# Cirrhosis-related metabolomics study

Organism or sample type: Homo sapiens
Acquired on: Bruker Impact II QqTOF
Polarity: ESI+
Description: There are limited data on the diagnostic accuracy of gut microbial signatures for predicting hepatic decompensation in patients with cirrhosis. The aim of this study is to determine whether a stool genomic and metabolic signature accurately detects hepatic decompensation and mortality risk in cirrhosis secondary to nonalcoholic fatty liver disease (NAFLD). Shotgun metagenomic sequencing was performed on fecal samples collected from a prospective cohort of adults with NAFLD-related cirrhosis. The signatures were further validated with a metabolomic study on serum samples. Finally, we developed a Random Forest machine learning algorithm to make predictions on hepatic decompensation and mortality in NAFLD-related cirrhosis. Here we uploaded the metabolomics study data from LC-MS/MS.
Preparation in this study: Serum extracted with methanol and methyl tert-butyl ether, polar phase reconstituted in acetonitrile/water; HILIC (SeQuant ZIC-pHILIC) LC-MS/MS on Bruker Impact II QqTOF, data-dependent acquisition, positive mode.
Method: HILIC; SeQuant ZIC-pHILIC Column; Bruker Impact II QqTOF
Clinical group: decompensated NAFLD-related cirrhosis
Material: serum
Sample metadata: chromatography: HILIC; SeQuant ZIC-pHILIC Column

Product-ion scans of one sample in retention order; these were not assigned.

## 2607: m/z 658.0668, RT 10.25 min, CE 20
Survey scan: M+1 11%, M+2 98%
strong (>30%): 338.051

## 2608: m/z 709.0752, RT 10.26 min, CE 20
strong (>30%): 338.050 336.053 444.057 177.043 340.047 391.053 497.060 446.055 499.058
medium (5-30%): 179.040 393.050 389.057 442.060 551.063 552.063 495.063 88.063 71.037 501.054 285.047 553.058 283.050 445.057 550.065 339.049 392.053 448.052 337.052 342.044 390.054
weak (<5%): 443.058 549.064 287.044 447.052 471.556 498.060

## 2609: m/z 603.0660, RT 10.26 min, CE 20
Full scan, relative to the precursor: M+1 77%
strong (>30%): 338.052

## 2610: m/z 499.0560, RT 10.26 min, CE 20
strong (>30%): 177.043

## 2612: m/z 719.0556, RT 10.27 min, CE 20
strong (>30%): 340.048 342.045 448.052 503.052 450.049 344.041 338.051 395.048
medium (5-30%): 501.055 179.041 393.052 397.045 446.055 505.049 181.038 287.044 289.041 452.045 177.044 555.057 499.058 449.052 71.037 341.045 556.056 346.038 285.049 557.056 73.034 90.060 447.051
weak (<5%): 394.054 399.042 339.048 343.042 558.048

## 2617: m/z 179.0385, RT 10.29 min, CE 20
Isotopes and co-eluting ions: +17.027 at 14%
strong (>30%): 85.028

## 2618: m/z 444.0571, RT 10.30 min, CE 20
strong (>30%): 177.043 179.042 71.037

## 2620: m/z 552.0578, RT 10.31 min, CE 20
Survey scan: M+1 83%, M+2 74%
strong (>30%): 338.049 340.048 339.049 177.043 71.037 179.042 336.055
medium (5-30%): 337.053 342.044 393.050 391.055 392.051 446.052 341.045 287.044 285.049 444.054

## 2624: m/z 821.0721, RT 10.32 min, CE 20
strong (>30%): 71.037

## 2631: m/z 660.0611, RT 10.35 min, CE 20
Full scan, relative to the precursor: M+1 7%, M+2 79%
strong (>30%): 338.051

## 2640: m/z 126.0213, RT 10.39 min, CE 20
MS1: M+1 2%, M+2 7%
strong (>30%): 126.022 108.012

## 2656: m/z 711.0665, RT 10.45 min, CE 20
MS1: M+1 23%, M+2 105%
strong (>30%): 338.050 340.047 336.053 446.053 444.057 177.043 499.057 391.054 497.060
medium (5-30%): 179.040 393.050 501.056 448.051 552.063 553.061 71.037 342.044 551.065 389.057 442.060 285.048 88.064 445.057 392.053 395.048 495.063 554.058 283.048 339.048 337.052 181.038 550.065
weak (<5%): 447.051 287.044 555.056 73.034
